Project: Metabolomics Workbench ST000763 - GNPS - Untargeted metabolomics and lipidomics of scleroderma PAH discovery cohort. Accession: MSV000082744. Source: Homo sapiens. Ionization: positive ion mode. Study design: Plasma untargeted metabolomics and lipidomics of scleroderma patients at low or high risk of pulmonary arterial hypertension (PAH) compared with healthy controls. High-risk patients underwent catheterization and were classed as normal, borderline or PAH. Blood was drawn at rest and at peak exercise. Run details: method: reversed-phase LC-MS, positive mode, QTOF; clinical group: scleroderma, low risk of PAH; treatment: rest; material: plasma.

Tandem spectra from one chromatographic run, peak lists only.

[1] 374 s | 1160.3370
(184.0724 11)
(721.4777 5)
(758.5665 61)
(759.5692 7)
(780.5505 100)
(781.5468 7)
(782.5714 32)
(804.5505 52)
(805.5550 7)
(1160.3351 80)

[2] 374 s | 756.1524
(184.0736 100)

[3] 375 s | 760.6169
(125.0002 7)
(184.0728 100)
(185.0757 57)
(186.0775 32)
(758.1490 10)

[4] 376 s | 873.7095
(184.0731 10)
(758.5684 100)
(873.7042 12)

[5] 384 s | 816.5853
(184.0736 17)
(631.5645 7)
(675.5365 6)
(758.5702 100)
(816.5973 61)

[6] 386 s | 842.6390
(184.0734 12)
(784.5861 100)
(842.6371 24)

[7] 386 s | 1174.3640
(184.0735 12)
(753.5867 7)
(758.5687 40)
(772.5810 8)
(780.5546 47)
(782.5910 7)
(784.5845 93)
(785.5923 12)
(806.5690 71)
(1174.3573 100)

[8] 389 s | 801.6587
(184.0732 100)
(185.0752 5)
(219.1726 26)
(463.3235 19)
(743.5500 5)
(772.5766 13)
(783.6567 12)
(784.5882 54)
(794.5770 17)
(796.5789 24)

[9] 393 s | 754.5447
(184.0733 9)
(327.2909 9)
(570.5194 7)
(571.5245 39)
(613.5178 100)
(694.5121 9)
(695.5187 64)

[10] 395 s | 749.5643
(184.0748 12)
(364.2613 35)
(365.2659 29)
(385.2739 62)
(386.2786 100)
(509.2883 8)
(608.5123 40)
(734.5638 16)
(734.5953 7)
(742.5742 15)

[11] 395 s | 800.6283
(184.0733 20)
(742.5740 100)

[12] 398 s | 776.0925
(184.0733 99)
(385.2742 60)
(386.2772 77)
(390.2761 36)
(391.2807 42)
(635.5408 44)
(760.5872 96)
(761.5927 93)
(768.5922 100)
(769.5890 83)

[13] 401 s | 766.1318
(184.0737 100)
(185.0748 5)
(186.0772 5)
(577.5317 4)
(580.5383 17)
(581.5449 9)
(625.5200 24)
(707.5115 6)
(760.5867 24)
(764.1085 4)

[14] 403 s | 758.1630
(184.0732 100)

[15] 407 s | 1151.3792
(184.0721 15)
(599.5077 6)
(723.4785 9)
(760.5883 100)
(761.5859 12)
(762.5678 6)
(782.5696 78)
(783.5594 14)
(786.5698 7)
(1151.3926 19)

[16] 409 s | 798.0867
(184.0733 100)
(185.0773 8)
(608.5712 29)
(626.5192 10)
(749.5023 11)
(768.5798 7)
(784.5630 7)
(786.6033 66)
(787.6066 55)
(798.0860 25)

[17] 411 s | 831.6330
(184.0740 100)
(185.0757 22)
(186.0745 7)
(603.5218 5)
(648.5421 6)
(648.5703 20)
(772.5504 6)
(772.5870 20)
(786.6043 47)
(810.5797 9)

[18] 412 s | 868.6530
(184.0739 12)
(810.5947 100)
(868.6530 18)

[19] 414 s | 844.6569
(184.0732 13)
(786.6005 100)
(844.6468 26)

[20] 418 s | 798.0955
(184.0739 100)
(185.0778 5)
(625.5187 6)
(626.5217 3)
(749.5146 8)
(750.5157 7)
(786.6041 51)
(787.6075 49)
(798.0896 22)

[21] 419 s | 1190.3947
(184.0728 4)
(774.6001 4)
(786.6059 53)
(787.6036 8)
(808.5847 64)
(809.5738 4)
(810.5998 4)
(811.6026 3)
(832.5840 3)
(1190.3782 100)

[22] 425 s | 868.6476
(184.0733 13)
(809.5380 3)
(810.6010 100)

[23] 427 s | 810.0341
(146.9806 4)
(184.0742 100)
(185.0766 4)
(603.5406 5)
(604.5515 7)
(626.5195 21)
(626.5489 3)
(750.5171 32)
(750.5568 4)
(807.5728 3)

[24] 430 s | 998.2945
(281.0524 5)
(341.0185 7)
(355.0716 16)
(371.1025 19)
(429.0901 14)
(445.1232 11)
(503.1064 7)
(963.2350 4)
(963.2626 7)
(998.2852 100)

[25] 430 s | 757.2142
(125.0011 9)
(184.0719 100)
(734.5610 22)

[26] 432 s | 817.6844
(184.0730 29)
(465.3448 6)
(758.5156 4)
(759.5625 2)
(759.6362 29)
(799.6736 2)
(817.6764 100)

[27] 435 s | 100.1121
(53.0439 4)
(55.0581 100)
(83.0879 65)
(100.1144 63)

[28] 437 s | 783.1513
(184.0742 100)
(185.0797 12)
(581.5503 7)
(599.4885 5)
(619.5159 7)
(641.5703 9)
(758.5709 24)
(760.5811 6)
(762.5558 6)
(764.6561 4)

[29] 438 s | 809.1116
(184.0735 37)
(624.5768 13)
(625.5176 9)
(625.5692 54)
(748.5640 15)
(749.5698 74)
(784.5894 9)
(788.6233 29)
(789.5942 14)
(809.1019 100)

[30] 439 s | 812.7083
(125.0003 5)
(184.0736 100)
(185.0766 32)
(794.6627 13)
(810.0748 6)

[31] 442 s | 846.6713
(184.0734 12)
(788.6175 100)

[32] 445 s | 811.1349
(184.0722 100)
(605.5462 8)
(627.5333 25)
(628.5375 4)
(751.5235 30)
(752.5297 7)
(774.5768 6)
(788.6160 22)
(792.6556 4)
(807.6290 4)

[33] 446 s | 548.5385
(184.0760 2)
(224.2355 2)
(236.2360 29)
(264.2754 13)
(324.1650 2)
(518.3090 3)
(530.5068 5)
(531.2759 4)
(531.3784 9)
(548.5376 100)

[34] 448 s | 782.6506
(184.0732 88)
(262.2530 20)
(584.5817 10)
(599.5021 11)
(602.5878 39)
(723.5000 17)
(723.5479 7)
(764.6343 100)
(780.0680 4)

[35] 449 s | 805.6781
(184.0729 16)
(622.6020 1)
(746.4631 1)
(746.5964 3)
(747.5972 2)
(788.6189 1)
(789.6119 1)
(795.6269 2)
(796.6431 1)
(805.6732 100)

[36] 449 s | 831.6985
(184.0732 24)
(773.6530 23)
(813.6778 1)
(831.6935 100)

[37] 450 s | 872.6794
(184.0730 14)
(814.6313 100)

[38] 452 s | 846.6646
(184.0733 14)
(787.5612 12)
(788.6161 100)

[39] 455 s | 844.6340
(184.0733 6)
(682.6306 2)
(785.5467 18)
(786.6017 59)
(844.6254 100)

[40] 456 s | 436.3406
(71.0892 5)
(100.1182 2)
(149.0251 58)
(279.1617 8)
(335.2231 5)
(391.2861 54)
(406.3029 8)
(436.3415 100)

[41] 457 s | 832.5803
(184.0728 8)
(185.0752 1)
(627.5447 1)
(649.5145 9)
(649.5594 1)
(773.5240 17)
(773.6486 2)
(774.6322 17)
(799.6552 1)
(832.5847 100)

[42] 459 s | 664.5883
(282.2766 8)
(299.3072 6)
(310.3085 11)
(496.2727 22)
(552.3318 16)
(565.5663 93)
(608.3950 24)
(629.5468 10)
(646.6115 23)
(664.5883 100)

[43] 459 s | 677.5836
(59.0631 20)
(71.0871 1)
(579.5115 1)
(579.5410 18)
(677.5800 100)

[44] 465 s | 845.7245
(184.0736 18)
(787.6693 100)
(845.7197 20)

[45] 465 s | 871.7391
(184.0732 17)
(813.6849 100)
(871.7345 14)

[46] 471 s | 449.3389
(59.0638 81)
(366.2023 27)
(419.3129 33)
(419.3352 29)
(419.8094 5)
(428.8235 19)
(449.3406 100)

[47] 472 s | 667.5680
(59.0628 17)
(295.1967 1)
(311.2941 14)
(312.2968 19)
(370.3448 3)
(370.3602 1)
(632.5693 1)
(649.6410 8)
(667.5596 100)

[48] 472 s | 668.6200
(55.0527 1)
(59.0624 7)
(60.0863 2)
(100.1138 24)
(312.3019 6)
(369.3477 4)
(385.2759 4)
(633.5414 4)
(650.6464 7)
(668.6147 100)

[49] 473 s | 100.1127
(53.0435 4)
(55.0577 100)
(83.0873 78)
(100.1141 75)

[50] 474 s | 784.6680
(184.0728 47)
(219.1734 4)
(236.2370 11)
(264.2686 5)
(309.2808 4)
(586.5917 11)
(604.6024 38)
(622.6173 6)
(643.6002 11)
(766.6527 100)

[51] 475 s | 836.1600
(652.5997 83)
(653.6023 5)
(776.5925 100)
(777.5889 16)
(836.1664 14)

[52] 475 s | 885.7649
(184.0732 16)
(786.6087 5)
(827.6940 100)

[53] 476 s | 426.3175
(100.1122 10)
(118.9192 3)
(162.9462 9)
(184.0760 6)
(222.0213 4)
(242.1394 3)
(262.2531 8)
(264.2779 5)
(417.3176 16)
(426.3217 100)

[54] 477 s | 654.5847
(59.0627 25)
(355.2841 42)
(356.2885 82)
(357.2895 66)
(464.3828 55)
(465.3865 100)
(492.4159 35)
(493.4162 73)
(636.5849 20)
(637.3104 49)

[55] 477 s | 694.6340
(100.1136 9)
(577.5762 12)
(579.5372 100)
(595.5893 4)
(694.6329 39)

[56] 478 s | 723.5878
(88.0793 4)
(88.1131 10)
(100.1115 12)
(101.1179 7)
(103.0849 4)
(582.5488 14)
(607.4052 7)
(608.5695 15)
(663.4568 33)
(723.5931 100)

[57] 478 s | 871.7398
(184.0733 16)
(813.6852 100)
(871.7370 17)

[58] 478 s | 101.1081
(54.0473 5)
(55.0574 61)
(56.0605 84)
(59.0639 73)
(60.0472 14)
(83.0884 6)
(84.0911 100)

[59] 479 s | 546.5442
(89.0648 2)
(132.1051 3)
(133.0892 4)
(151.0965 37)
(328.3062 1)
(546.5450 100)

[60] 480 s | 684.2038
(147.0656 2)
(207.0325 2)
(221.0843 5)
(266.9984 2)
(281.0513 3)
(341.0178 19)
(355.0719 12)
(400.9857 2)
(429.0891 28)
(684.2028 100)

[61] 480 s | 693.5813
(59.0632 15)
(236.2377 10)
(321.2200 4)
(558.5657 4)
(576.5727 33)
(594.5575 9)
(594.5853 3)
(594.6131 3)
(633.4825 5)
(693.5756 100)

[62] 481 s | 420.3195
(162.9457 11)
(222.0210 6)
(264.2681 8)
(313.0051 14)
(319.2020 3)
(325.0487 12)
(355.1023 2)
(385.3229 5)
(411.3154 33)
(420.3213 100)

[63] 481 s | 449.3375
(59.0626 60)
(222.0122 6)
(350.3486 4)
(389.1683 7)
(411.2982 7)
(419.3122 5)
(420.3194 17)
(428.3076 3)
(428.8168 3)
(449.3393 100)

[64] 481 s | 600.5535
(133.0860 5)
(299.2636 12)
(313.2720 49)
(327.2896 49)
(341.3071 13)
(369.3385 5)
(383.3153 5)
(415.2558 14)
(565.5209 100)
(583.5431 6)

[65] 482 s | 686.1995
(283.0526 4)
(341.0242 5)
(343.0172 10)
(355.0717 5)
(357.0666 5)
(429.0816 4)
(430.0851 7)
(431.0843 16)
(565.5273 5)
(686.1983 100)

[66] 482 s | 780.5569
(184.0727 3)
(264.2688 11)
(467.4192 2)
(575.5090 2)
(597.4842 8)
(600.6169 4)
(618.6178 3)
(721.4840 11)
(745.6356 7)
(780.5529 100)

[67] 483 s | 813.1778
(184.0729 100)
(640.5903 10)
(641.6055 8)
(764.5975 22)
(765.5944 21)
(801.6827 58)
(802.6871 56)
(813.1673 62)

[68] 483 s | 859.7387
(184.0734 18)
(801.6845 100)
(859.7352 22)

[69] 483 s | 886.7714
(184.0712 9)
(781.6716 13)
(786.5850 6)
(810.6729 5)
(815.6924 4)
(826.6720 10)
(827.6798 6)
(828.6989 62)
(845.6505 4)
(886.7662 100)

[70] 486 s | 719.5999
(59.0635 9)
(262.2533 15)
(584.5797 7)
(602.5875 83)
(620.5990 27)
(659.4924 4)
(719.5895 100)

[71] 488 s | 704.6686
(59.0635 8)
(184.0734 17)
(185.0765 2)
(409.3299 2)
(461.3765 1)
(489.3993 3)
(515.4109 1)
(628.5976 3)
(702.3270 2)
(704.6607 100)

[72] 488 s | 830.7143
(184.0733 13)
(185.0769 2)
(631.6225 2)
(632.6246 6)
(649.6351 2)
(650.6381 16)
(668.6526 16)
(812.6896 27)
(823.6694 6)
(830.7084 100)

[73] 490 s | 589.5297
(59.0635 23)
(161.1297 2)
(216.1877 2)
(369.3528 23)
(370.3552 64)
(571.5450 5)
(572.4768 4)
(589.5269 100)

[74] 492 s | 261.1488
(98.9770 100)
(99.9804 23)
(140.0013 32)
(141.0047 43)
(141.0405 14)
(158.9942 23)
(159.0314 55)
(159.9998 40)
(160.0325 31)
(201.0660 22)

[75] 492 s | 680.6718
(495.2639 16)
(551.3190 25)
(593.5911 3)
(607.3926 27)
(617.5966 4)
(617.6186 5)
(635.6063 5)
(663.4526 100)

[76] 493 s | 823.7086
(640.5993 49)
(764.5942 100)
(809.6481 7)

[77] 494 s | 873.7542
(184.0735 14)
(815.7012 100)
(873.7526 17)

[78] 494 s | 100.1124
(53.0430 5)
(55.0581 100)
(83.0877 80)
(100.1143 78)

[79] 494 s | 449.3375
(59.0631 73)
(104.1087 6)
(162.9404 3)
(247.2334 3)
(350.3490 7)
(410.3330 36)
(419.3201 4)
(419.3424 35)
(428.3444 9)
(449.3387 100)

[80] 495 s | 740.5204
(269.2276 6)
(282.2785 100)
(361.2712 59)
(467.3746 16)
(551.5135 8)
(723.5283 7)
(740.5298 51)

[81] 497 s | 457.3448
(162.9463 11)
(222.0188 4)
(264.2639 12)
(418.3225 30)
(427.3264 100)
(427.8209 8)

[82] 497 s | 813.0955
(184.0728 3)
(264.2693 30)
(614.6246 13)
(632.6325 50)
(650.6376 5)
(794.6864 100)
(795.6902 5)

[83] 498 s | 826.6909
(184.0726 33)
(654.6179 13)
(768.5777 4)
(778.6111 26)
(815.7002 100)

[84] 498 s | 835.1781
(614.6208 2)
(615.6284 1)
(632.6310 3)
(633.6390 3)
(776.6069 1)
(794.5648 1)
(795.5952 1)
(805.6387 5)
(832.4950 1)
(835.1742 100)

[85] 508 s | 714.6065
(135.1149 4)
(247.2436 4)
(293.2167 3)
(367.3243 4)
(369.3536 66)
(385.3468 5)
(579.5486 3)
(593.5582 4)
(679.5571 4)
(714.6156 100)

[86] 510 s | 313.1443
(91.0545 71)
(149.0228 100)
(205.0841 27)
(313.1414 37)

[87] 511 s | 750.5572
(88.1134 11)
(100.1125 12)
(310.3099 6)
(632.6277 8)
(633.6343 14)
(645.6400 5)
(650.6384 4)
(651.6482 22)
(663.4583 3)
(750.5573 100)

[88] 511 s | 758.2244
(184.0724 15)
(221.0833 2)
(281.0500 15)
(326.9626 2)
(341.0195 6)
(355.0710 6)
(415.0348 4)
(429.0888 6)
(503.1103 8)
(758.2209 100)

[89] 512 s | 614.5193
(100.1130 28)
(133.0900 4)
(281.0233 5)
(313.2815 3)
(341.3181 3)
(429.2204 2)
(563.3398 6)
(579.3674 4)
(579.5334 23)
(614.5166 100)

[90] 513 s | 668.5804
(339.2902 12)
(369.3006 30)
(369.3351 12)
(409.3336 11)
(423.3483 7)
(535.4741 10)
(563.5057 10)
(633.5811 48)
(650.6467 35)
(668.5873 100)

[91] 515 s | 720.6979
(59.0629 7)
(88.1127 2)
(100.1137 1)
(184.0719 2)
(579.5363 21)
(619.6218 4)
(621.6285 1)
(644.6390 3)
(661.5415 1)
(720.7029 100)

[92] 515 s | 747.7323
(59.0627 10)
(184.0719 8)
(262.2545 17)
(369.3558 4)
(612.6149 8)
(630.6163 100)
(648.6340 41)
(689.6260 4)
(747.7378 24)

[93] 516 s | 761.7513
(184.0725 41)
(185.0755 7)
(264.2684 11)
(278.2839 7)
(310.3119 4)
(626.6249 8)
(644.6344 100)
(662.6420 33)
(744.5588 5)
(761.7498 28)

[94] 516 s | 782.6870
(184.0734 63)
(467.4108 25)
(495.4408 11)
(509.4203 29)
(537.4509 23)
(565.4821 15)
(593.5135 15)
(599.4969 10)
(723.4990 20)
(782.6884 100)

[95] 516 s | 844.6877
(184.0721 11)
(243.0769 2)
(351.1420 3)
(407.1989 2)
(658.6111 3)
(786.6068 3)
(827.6739 12)
(837.6703 2)
(837.7007 2)
(844.6923 100)

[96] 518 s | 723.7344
(88.1133 33)
(264.2690 8)
(369.3543 2)
(370.3559 2)
(600.6056 4)
(606.6129 2)
(618.6200 48)
(624.6303 10)
(636.6279 21)
(723.7332 100)

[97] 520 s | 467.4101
(57.0743 2)
(81.0750 1)
(85.1022 2)
(102.1298 1)
(155.1508 5)
(183.1670 1)
(224.0618 1)
(380.2417 3)
(467.4069 100)

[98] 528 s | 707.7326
(88.1133 6)
(268.3001 15)
(286.3110 6)
(467.4032 9)
(468.4110 23)
(590.6256 14)
(608.6349 100)
(630.5417 10)
(690.7170 26)
(707.7432 59)

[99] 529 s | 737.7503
(88.1136 36)
(264.2693 12)
(282.2800 2)
(614.6230 5)
(620.6344 3)
(632.6356 62)
(638.6470 7)
(650.6453 24)
(737.7499 100)

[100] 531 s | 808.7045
(184.0724 6)
(432.3527 8)
(495.4389 9)
(523.4743 4)
(535.4373 11)
(563.4672 10)
(748.6110 100)
(749.5131 6)
(791.6689 6)
(808.6962 43)
